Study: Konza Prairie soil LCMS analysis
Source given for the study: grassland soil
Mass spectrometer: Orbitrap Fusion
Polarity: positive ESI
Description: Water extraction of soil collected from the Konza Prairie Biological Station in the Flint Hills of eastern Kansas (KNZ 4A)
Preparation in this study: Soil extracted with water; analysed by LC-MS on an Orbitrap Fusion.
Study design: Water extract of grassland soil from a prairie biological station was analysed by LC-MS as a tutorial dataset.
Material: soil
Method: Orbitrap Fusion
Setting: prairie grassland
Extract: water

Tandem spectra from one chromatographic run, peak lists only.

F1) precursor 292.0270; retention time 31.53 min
159.960 (2), 252.071 (3), 271.987 (34), 290.074 (100)

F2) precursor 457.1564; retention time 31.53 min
80.954 (13), 98.883 (18), 112.957 (100), 117.061 (34)

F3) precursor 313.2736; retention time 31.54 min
54.916 (3), 56.947 (8), 66.907 (3), 69.002 (8), 70.977 (4), 80.939 (7), 82.981 (6), 85.087 (4), 91.047 (100), 95.062 (10), 99.049 (2), 107.082 (2), 109.071 (7), 119.095 (2), 120.885 (3), 123.052 (5), 127.012 (3), 132.964 (2), 135.028 (4), 137.008 (2), 141.117 (4), 147.130 (4), 148.948 (58), 151.123 (2), 161.017 (3), 163.035 (2), 221.058 (2), 245.238 (2), 252.989 (2), 268.226 (3)

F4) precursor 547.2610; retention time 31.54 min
94.896 (23), 96.945 (4), 98.902 (3), 113.017 (10), 126.007 (23), 126.975 (3), 140.897 (2), 167.986 (7), 182.004 (10), 198.036 (4), 200.051 (16), 207.051 (3), 218.041 (30), 227.052 (11), 244.903 (3), 246.069 (3), 256.148 (3), 265.255 (3), 270.060 (3), 286.216 (14), 290.199 (3), 291.056 (5), 292.123 (3), 312.035 (4), 319.165 (4), 330.206 (3), 332.078 (2), 336.270 (2), 444.149 (12), 470.018 (2), 503.170 (100), 503.959 (6)

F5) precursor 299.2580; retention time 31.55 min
66.994 (23), 68.888 (66), 70.941 (45), 78.884 (20), 80.973 (79), 83.099 (70), 85.037 (37), 93.073 (30), 95.029 (100), 97.108 (56), 99.069 (28), 109.083 (51), 111.049 (35), 113.027 (28), 116.920 (25), 119.032 (29), 121.119 (44), 123.077 (37), 132.988 (20), 135.023 (36), 145.172 (23), 146.988 (46), 148.941 (36), 151.107 (19), 155.047 (28), 157.022 (34), 161.060 (23), 163.155 (26), 175.121 (34), 178.997 (23), 181.073 (19), 185.082 (35), 200.112 (20), 235.082 (24), 253.142 (32), 268.162 (92)

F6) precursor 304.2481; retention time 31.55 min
54.989 (13), 66.942 (24), 69.001 (62), 71.032 (15), 78.991 (23), 80.928 (72), 83.071 (28), 85.015 (17), 92.931 (18), 95.019 (62), 97.034 (23), 107.016 (18), 109.097 (46), 111.037 (100), 113.051 (11), 119.092 (15), 121.005 (45), 123.094 (21), 131.173 (10), 133.119 (23), 135.040 (47), 137.052 (16), 139.039 (23), 141.034 (14), 145.039 (18), 147.101 (20), 149.049 (20), 150.984 (9), 153.084 (9), 174.902 (35), 191.051 (13), 215.054 (11), 233.163 (18), 244.173 (9), 251.204 (19), 272.003 (23)

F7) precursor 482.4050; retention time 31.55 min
57.016 (27), 70.955 (24), 72.953 (9), 85.060 (14), 87.060 (5), 88.942 (100), 104.133 (6), 113.141 (5), 117.002 (5), 127.011 (7), 130.955 (6), 132.944 (74), 139.156 (6), 165.015 (5), 176.974 (19), 183.969 (6), 184.905 (5), 203.082 (5), 207.008 (6), 218.920 (5), 227.202 (20), 242.231 (8), 268.252 (7), 271.059 (6), 284.352 (6), 285.141 (10), 301.241 (9), 305.154 (5), 306.129 (5), 315.218 (6), 323.099 (12), 347.001 (5), 381.225 (7), 401.047 (14), 411.267 (6), 450.222 (5)

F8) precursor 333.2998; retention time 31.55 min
56.895 (53), 70.968 (38), 85.019 (43), 89.010 (100), 97.061 (27), 107.997 (20), 116.064 (81), 122.982 (24), 136.149 (25), 145.136 (31), 146.124 (22), 149.021 (41), 150.001 (39), 156.855 (35), 165.109 (22), 185.933 (17), 196.215 (17), 199.056 (37), 212.951 (23), 229.128 (18), 229.861 (20), 235.218 (21), 245.117 (17), 250.859 (16), 262.118 (27), 269.033 (30), 273.141 (19), 283.077 (23), 284.066 (23), 287.165 (33), 288.154 (17), 291.109 (28), 296.950 (22), 301.172 (80), 315.169 (39), 316.196 (44)

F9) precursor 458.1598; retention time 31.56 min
71.945 (5), 80.958 (14), 85.119 (7), 99.046 (26), 107.078 (6), 110.924 (7), 112.936 (100), 113.914 (43), 117.031 (24), 117.945 (6), 127.864 (6), 135.124 (7), 146.960 (9), 173.037 (10), 174.014 (9), 210.982 (6), 230.191 (8), 233.037 (5), 239.943 (5), 241.883 (7), 273.016 (5), 285.922 (6), 292.874 (9), 295.316 (6), 307.034 (6), 313.024 (8), 315.055 (7), 319.990 (5), 323.252 (7), 335.039 (6), 341.116 (9), 358.133 (9), 366.168 (7), 384.224 (10), 405.135 (7), 440.346 (7)

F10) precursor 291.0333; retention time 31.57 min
250.996 (3), 270.982 (35), 289.031 (100)

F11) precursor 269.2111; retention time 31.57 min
66.923 (32), 68.987 (34), 78.933 (21), 81.096 (49), 82.906 (35), 84.966 (89), 92.981 (26), 94.997 (45), 97.067 (38), 106.941 (33), 109.001 (42), 110.047 (15), 111.027 (23), 119.015 (18), 121.026 (40), 123.050 (30), 125.055 (15), 133.027 (100), 135.054 (35), 137.077 (18), 139.031 (21), 140.990 (22), 149.068 (54), 151.000 (20), 153.027 (34), 155.060 (38), 163.010 (14), 167.023 (25), 176.952 (17), 205.044 (24), 209.013 (24), 215.123 (17), 222.998 (42), 233.182 (14), 237.073 (34), 251.163 (16)

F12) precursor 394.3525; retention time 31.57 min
68.958 (4), 70.928 (30), 72.924 (3), 83.025 (5), 89.001 (100), 97.091 (5), 103.073 (5), 107.060 (8), 108.928 (3), 111.025 (4), 117.011 (3), 132.934 (49), 148.980 (6), 151.066 (8), 177.095 (9), 179.146 (2), 195.028 (26), 213.061 (4), 217.094 (3), 227.087 (5), 231.914 (2), 233.159 (3), 255.082 (2), 271.289 (2), 284.882 (2), 290.933 (2), 295.187 (4), 312.990 (3), 317.227 (4), 330.201 (4), 331.170 (3), 334.259 (3), 341.027 (3), 362.126 (3), 377.117 (5), 377.730 (2)

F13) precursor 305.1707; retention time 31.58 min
54.967 (22), 55.909 (30), 67.027 (5), 69.009 (7), 70.019 (3), 81.023 (14), 82.943 (49), 83.936 (27), 84.904 (6), 86.018 (11), 95.015 (6), 96.076 (6), 97.023 (6), 98.111 (2), 99.084 (2), 101.055 (3), 107.122 (26), 109.071 (6), 112.045 (8), 119.019 (2), 121.046 (5), 122.052 (24), 123.014 (100), 124.027 (5), 124.936 (31), 125.920 (2), 135.047 (3), 139.121 (5), 140.079 (3), 245.080 (2), 273.076 (5)

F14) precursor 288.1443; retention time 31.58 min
55.004 (6), 55.958 (4), 66.993 (4), 81.084 (15), 81.986 (6), 82.913 (41), 95.023 (18), 97.059 (8), 107.143 (8), 108.978 (5), 111.085 (4), 116.047 (5), 119.014 (7), 120.975 (9), 123.004 (100), 124.941 (5), 127.908 (4), 135.079 (7), 144.993 (4), 149.078 (6), 151.061 (4), 165.189 (4), 174.974 (8), 177.025 (15), 193.019 (6), 194.926 (4), 207.119 (6), 217.186 (6), 225.144 (6), 228.117 (6), 235.132 (6), 241.963 (4), 242.999 (5), 256.197 (24), 270.123 (5), 271.252 (6)

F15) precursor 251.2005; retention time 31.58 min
56.926 (17), 67.020 (35), 69.029 (17), 76.902 (16), 80.972 (33), 83.020 (16), 93.017 (20), 95.014 (99), 96.993 (12), 105.006 (64), 107.044 (34), 109.083 (27), 116.977 (11), 118.980 (20), 123.089 (22), 124.997 (13), 130.992 (13), 133.004 (16), 135.022 (45), 137.035 (9), 140.899 (71), 147.035 (15), 148.996 (21), 158.944 (20), 163.130 (9), 172.977 (13), 177.038 (9), 189.034 (13), 191.059 (33), 204.962 (14), 207.046 (11), 209.009 (12), 215.090 (16), 219.081 (100), 233.105 (32), 236.994 (12)

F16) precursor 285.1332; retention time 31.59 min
60.965 (6), 70.988 (14), 81.009 (11), 82.898 (63), 84.913 (47), 87.062 (10), 90.935 (9), 93.026 (43), 94.938 (17), 96.974 (8), 98.958 (14), 102.986 (15), 105.040 (13), 107.105 (6), 109.115 (14), 111.093 (35), 112.987 (15), 120.982 (73), 123.003 (9), 125.055 (9), 129.015 (24), 135.117 (8), 137.067 (11), 147.022 (16), 151.923 (72), 152.935 (100), 164.968 (7), 189.172 (9), 197.110 (7), 206.955 (9), 220.999 (8), 225.227 (8), 239.197 (7), 249.040 (7), 252.982 (7), 267.006 (7)

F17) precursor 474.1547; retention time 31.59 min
57.008 (4), 70.037 (2), 80.958 (7), 82.089 (4), 85.020 (3), 89.044 (10), 97.019 (3), 99.008 (10), 100.057 (3), 112.926 (100), 113.941 (32), 116.980 (19), 118.062 (7), 124.996 (3), 132.998 (13), 177.134 (5), 183.031 (4), 190.123 (3), 194.967 (16), 205.041 (2), 226.022 (2), 238.037 (2), 325.067 (2), 329.160 (2), 350.419 (3), 365.005 (4), 375.110 (4), 377.328 (7), 393.009 (3), 421.087 (5)

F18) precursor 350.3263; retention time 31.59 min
71.025 (32), 73.097 (4), 83.106 (6), 85.043 (21), 88.926 (100), 98.939 (5), 116.024 (5), 121.151 (4), 123.073 (6), 133.070 (19), 135.027 (4), 135.960 (4), 149.129 (4), 150.027 (5), 151.032 (23), 154.945 (6), 168.950 (5), 172.987 (4), 182.172 (5), 185.089 (4), 201.065 (5), 206.988 (9), 213.071 (3), 214.984 (4), 251.132 (3), 261.855 (4), 269.035 (4), 274.094 (6), 286.212 (8), 288.115 (4), 290.183 (6), 300.179 (4), 304.065 (7), 318.156 (32), 332.278 (10), 333.081 (4)

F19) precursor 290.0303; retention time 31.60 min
160.073 (2), 250.057 (3), 270.008 (57), 288.040 (100)

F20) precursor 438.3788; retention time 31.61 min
56.955 (31), 68.956 (4), 71.008 (30), 73.028 (4), 82.936 (5), 85.015 (22), 88.958 (100), 97.014 (4), 115.049 (3), 117.085 (6), 120.996 (3), 132.946 (68), 149.115 (6), 151.156 (7), 172.215 (3), 173.103 (3), 176.989 (12), 195.043 (10), 200.146 (3), 209.048 (5), 211.018 (3), 227.074 (4), 239.065 (17), 287.180 (3), 311.110 (3), 329.186 (5), 343.040 (5), 345.975 (5), 349.077 (4), 361.103 (4), 374.310 (5), 377.923 (3), 385.237 (10), 406.204 (5), 420.193 (3), 421.222 (3)

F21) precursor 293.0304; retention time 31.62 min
66.910 (2), 80.958 (3), 95.011 (4), 109.064 (3), 121.046 (3), 135.074 (2), 145.092 (3), 148.931 (8), 158.950 (2), 162.982 (3), 247.108 (4), 253.051 (3), 261.076 (6), 272.922 (32), 275.076 (4), 290.927 (100)

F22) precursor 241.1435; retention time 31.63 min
68.951 (79), 71.034 (22), 80.875 (100), 83.012 (58), 85.018 (50), 92.932 (74), 95.071 (79), 97.117 (44), 98.856 (41), 100.904 (32), 105.080 (25), 107.083 (75), 109.022 (61), 111.095 (72), 114.917 (20), 119.013 (32), 120.988 (80), 123.033 (82), 124.933 (28), 128.972 (66), 133.156 (23), 135.126 (55), 138.960 (43), 144.947 (21), 149.018 (68), 150.811 (32), 156.950 (28), 159.056 (31), 163.037 (60), 165.101 (32), 176.891 (38), 178.961 (60), 181.031 (20), 195.084 (63), 209.015 (65), 223.061 (37)

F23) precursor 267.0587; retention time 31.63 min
56.901 (28), 69.026 (28), 70.982 (22), 78.932 (37), 83.019 (35), 95.048 (33), 96.991 (33), 98.995 (31), 105.015 (36), 107.034 (40), 108.969 (56), 116.957 (36), 118.959 (26), 121.053 (62), 123.124 (53), 129.101 (22), 132.990 (49), 135.065 (44), 139.051 (27), 144.913 (42), 147.023 (23), 149.959 (29), 151.077 (100), 164.915 (44), 174.939 (37), 178.930 (22), 185.103 (32), 188.978 (54), 193.044 (29), 202.988 (64), 207.037 (67), 221.018 (58), 225.056 (23), 235.001 (97), 249.110 (47), 253.030 (75)

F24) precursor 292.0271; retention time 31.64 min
160.031 (2), 251.999 (3), 272.018 (34), 290.029 (100)

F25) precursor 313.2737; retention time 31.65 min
56.928 (7), 66.893 (3), 68.965 (6), 71.066 (5), 80.961 (8), 83.007 (7), 84.929 (5), 90.965 (100), 94.947 (12), 97.061 (6), 98.907 (2), 105.043 (2), 106.990 (3), 109.009 (8), 111.028 (4), 113.041 (3), 119.045 (3), 120.969 (5), 123.062 (6), 133.016 (3), 135.043 (4), 137.088 (4), 147.005 (3), 148.904 (63), 151.045 (3), 155.014 (3), 162.964 (3), 181.075 (2), 225.027 (3), 245.191 (2), 268.234 (3)

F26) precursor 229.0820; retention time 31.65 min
56.928 (5), 68.987 (8), 69.893 (5), 70.983 (6), 72.949 (4), 80.988 (10), 93.079 (2), 94.998 (3), 96.102 (3), 98.932 (10), 105.050 (2), 107.087 (2), 109.106 (7), 112.103 (4), 112.989 (100), 116.932 (10), 119.099 (3), 123.140 (4), 132.982 (3), 135.080 (2), 136.919 (3), 138.997 (2), 151.045 (2), 164.891 (14), 182.985 (19), 196.954 (5), 214.979 (3)

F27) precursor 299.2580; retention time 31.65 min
54.908 (38), 56.995 (58), 66.884 (37), 69.040 (85), 70.988 (56), 79.029 (20), 81.028 (56), 82.904 (72), 84.900 (32), 93.089 (21), 95.045 (55), 97.043 (83), 104.985 (24), 110.992 (22), 112.962 (30), 121.029 (35), 123.065 (46), 127.089 (21), 137.033 (36), 142.985 (46), 147.075 (30), 151.012 (19), 155.104 (22), 161.106 (43), 163.181 (23), 175.057 (28), 179.056 (24), 192.990 (20), 207.036 (25), 211.006 (24), 221.091 (25), 239.101 (26), 267.137 (29), 268.260 (100), 281.147 (21), 282.114 (32)

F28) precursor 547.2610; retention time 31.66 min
89.023 (5), 94.961 (18), 112.993 (11), 123.051 (2), 126.030 (12), 127.085 (4), 138.928 (2), 140.979 (2), 149.099 (2), 167.969 (7), 177.049 (4), 200.040 (14), 201.169 (4), 218.137 (16), 223.034 (3), 227.169 (8), 229.062 (4), 233.043 (5), 274.896 (5), 285.293 (3), 286.082 (16), 288.064 (4), 290.027 (2), 291.068 (10), 292.080 (3), 318.849 (3), 329.965 (3), 332.129 (3), 350.254 (2), 423.303 (3), 444.069 (7), 460.101 (4), 466.294 (4), 467.115 (7), 503.180 (100), 504.013 (3)

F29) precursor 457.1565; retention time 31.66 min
71.061 (3), 80.967 (5), 83.905 (4), 85.065 (4), 96.900 (3), 98.985 (21), 109.021 (4), 111.960 (9), 112.947 (100), 117.023 (22), 163.073 (3), 168.061 (3), 173.023 (3), 206.084 (2), 213.070 (5), 218.992 (3), 229.051 (4), 265.963 (4), 272.300 (3), 273.080 (3), 283.982 (3), 293.039 (3), 311.299 (3), 337.293 (2), 355.190 (2), 364.890 (3), 365.838 (4), 371.123 (3), 374.162 (2), 376.119 (5), 377.361 (2), 380.173 (5), 385.976 (3), 392.942 (4), 403.992 (4), 425.255 (8)

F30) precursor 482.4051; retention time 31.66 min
56.969 (25), 70.925 (28), 84.987 (19), 89.044 (100), 103.134 (6), 116.940 (6), 127.125 (10), 132.957 (75), 144.994 (6), 151.037 (6), 177.011 (23), 184.108 (6), 189.050 (7), 193.123 (6), 195.146 (8), 206.072 (6), 209.158 (8), 211.106 (9), 224.047 (10), 227.137 (30), 239.038 (10), 245.081 (6), 248.064 (8), 268.747 (9), 282.268 (12), 285.250 (16), 312.763 (8), 327.005 (8), 340.718 (7), 349.246 (7), 359.172 (9), 365.352 (6), 376.080 (6), 389.259 (6), 428.974 (6), 450.386 (17)

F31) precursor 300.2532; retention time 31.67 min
68.900 (87), 70.959 (100), 81.001 (52), 83.060 (70), 85.028 (79), 93.008 (49), 95.014 (76), 97.010 (53), 107.077 (39), 109.073 (43), 111.040 (29), 120.953 (52), 123.049 (56), 133.103 (25), 135.106 (75), 137.025 (38), 138.974 (48), 142.981 (34), 149.079 (56), 151.017 (20), 153.066 (21), 159.045 (23), 162.978 (24), 191.111 (24), 195.975 (24), 205.002 (22), 210.093 (70), 219.104 (34), 236.027 (20), 237.004 (21), 238.151 (26), 247.204 (64), 254.046 (31), 265.251 (31), 268.196 (25), 269.215 (31)

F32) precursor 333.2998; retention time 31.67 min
56.944 (42), 70.956 (55), 84.959 (26), 89.096 (100), 95.096 (26), 96.874 (31), 101.075 (24), 104.964 (18), 106.025 (22), 108.930 (34), 114.991 (36), 115.985 (45), 121.033 (20), 123.085 (23), 137.034 (28), 148.970 (24), 151.039 (25), 153.109 (21), 172.986 (22), 187.912 (25), 189.063 (23), 217.104 (21), 224.169 (19), 230.964 (26), 241.142 (31), 252.207 (28), 253.181 (18), 255.021 (28), 256.059 (20), 261.082 (22), 269.009 (28), 270.099 (23), 283.099 (39), 301.141 (72), 315.142 (40), 316.299 (32)

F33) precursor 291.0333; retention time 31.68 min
251.048 (3), 270.958 (33), 288.981 (100)

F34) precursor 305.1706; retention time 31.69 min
54.927 (18), 55.916 (30), 56.933 (2), 66.983 (3), 68.973 (5), 81.018 (8), 82.118 (6), 83.020 (41), 84.002 (25), 85.008 (5), 86.000 (9), 93.094 (3), 95.076 (5), 96.057 (4), 96.996 (3), 101.057 (3), 107.021 (21), 109.042 (4), 112.059 (9), 118.971 (3), 121.139 (2), 122.085 (21), 122.990 (100), 124.038 (4), 125.025 (25), 139.068 (4), 140.116 (3), 147.995 (2), 273.062 (2)

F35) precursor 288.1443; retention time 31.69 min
56.938 (3), 69.996 (2), 81.075 (18), 81.994 (7), 82.894 (53), 84.998 (2), 95.106 (7), 97.001 (5), 99.021 (4), 107.036 (5), 109.099 (7), 112.014 (2), 112.974 (7), 119.146 (4), 121.010 (3), 123.025 (100), 125.067 (5), 137.065 (2), 139.132 (4), 147.007 (3), 149.138 (3), 174.925 (3), 177.148 (5), 179.069 (3), 189.061 (5), 195.022 (2), 199.016 (2), 210.053 (2), 211.052 (2), 217.076 (3), 223.996 (3), 235.111 (4), 242.102 (3), 253.079 (2), 256.163 (15), 270.013 (3)

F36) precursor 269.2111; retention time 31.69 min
56.894 (100), 66.881 (19), 68.960 (22), 70.945 (10), 81.031 (34), 82.948 (21), 84.955 (64), 90.902 (14), 92.988 (17), 95.032 (27), 97.076 (24), 105.093 (15), 106.980 (24), 109.040 (30), 111.050 (12), 113.011 (11), 121.028 (32), 123.022 (17), 125.024 (8), 133.024 (48), 135.078 (22), 136.995 (21), 139.064 (13), 141.109 (17), 148.992 (24), 151.045 (16), 153.065 (18), 154.991 (26), 159.057 (9), 165.063 (8), 204.970 (16), 209.010 (13), 215.243 (11), 223.044 (30), 237.088 (23), 251.046 (9)

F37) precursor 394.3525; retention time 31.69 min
69.036 (6), 70.979 (29), 72.989 (4), 83.043 (7), 85.063 (23), 87.016 (3), 88.922 (100), 96.975 (4), 102.992 (3), 107.041 (9), 111.083 (5), 130.994 (2), 133.006 (59), 147.056 (3), 149.071 (3), 151.022 (18), 165.975 (3), 177.067 (12), 186.112 (2), 195.156 (19), 197.073 (3), 217.223 (3), 227.169 (3), 265.055 (3), 276.233 (2), 281.036 (5), 285.000 (3), 293.757 (2), 330.077 (4), 334.219 (4), 341.054 (6), 344.153 (3), 359.061 (3), 362.234 (8), 376.328 (7), 377.218 (7)

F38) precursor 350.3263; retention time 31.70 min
71.014 (36), 85.079 (27), 86.917 (5), 88.111 (4), 88.925 (100), 97.035 (4), 101.072 (5), 106.987 (4), 111.034 (4), 112.970 (4), 115.021 (5), 116.078 (4), 118.998 (3), 120.996 (4), 123.039 (6), 123.945 (4), 133.081 (22), 142.983 (4), 151.000 (26), 162.033 (4), 182.055 (6), 207.025 (12), 215.108 (3), 217.077 (4), 230.065 (5), 244.047 (4), 269.167 (4), 286.109 (5), 290.135 (8), 300.121 (5), 304.063 (8), 305.299 (3), 315.038 (4), 318.168 (25), 332.233 (11), 333.181 (4)

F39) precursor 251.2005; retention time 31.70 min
54.945 (12), 56.892 (20), 67.013 (21), 77.005 (11), 79.024 (17), 80.968 (42), 82.993 (11), 84.981 (11), 93.033 (27), 94.938 (100), 104.965 (69), 107.114 (30), 109.082 (35), 117.069 (15), 118.942 (31), 121.033 (22), 123.117 (16), 124.880 (13), 133.042 (21), 135.064 (24), 137.106 (13), 140.904 (74), 147.053 (19), 149.004 (23), 159.061 (18), 163.027 (15), 172.922 (21), 177.093 (12), 191.162 (28), 200.971 (11), 205.017 (29), 209.046 (13), 218.970 (78), 223.109 (15), 233.080 (27), 237.052 (14)

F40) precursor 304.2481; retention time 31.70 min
56.919 (14), 66.923 (22), 68.957 (79), 70.944 (18), 78.986 (12), 80.957 (45), 82.991 (23), 85.023 (19), 93.010 (21), 94.970 (69), 96.869 (19), 99.007 (16), 107.069 (15), 109.012 (44), 111.059 (100), 119.011 (9), 121.102 (42), 123.072 (25), 124.986 (10), 132.984 (11), 135.088 (34), 137.011 (9), 139.017 (25), 144.927 (11), 147.117 (11), 149.034 (16), 153.053 (14), 163.035 (8), 175.056 (11), 191.062 (12), 215.177 (8), 223.144 (10), 233.138 (10), 251.123 (10), 272.103 (13), 286.115 (10)
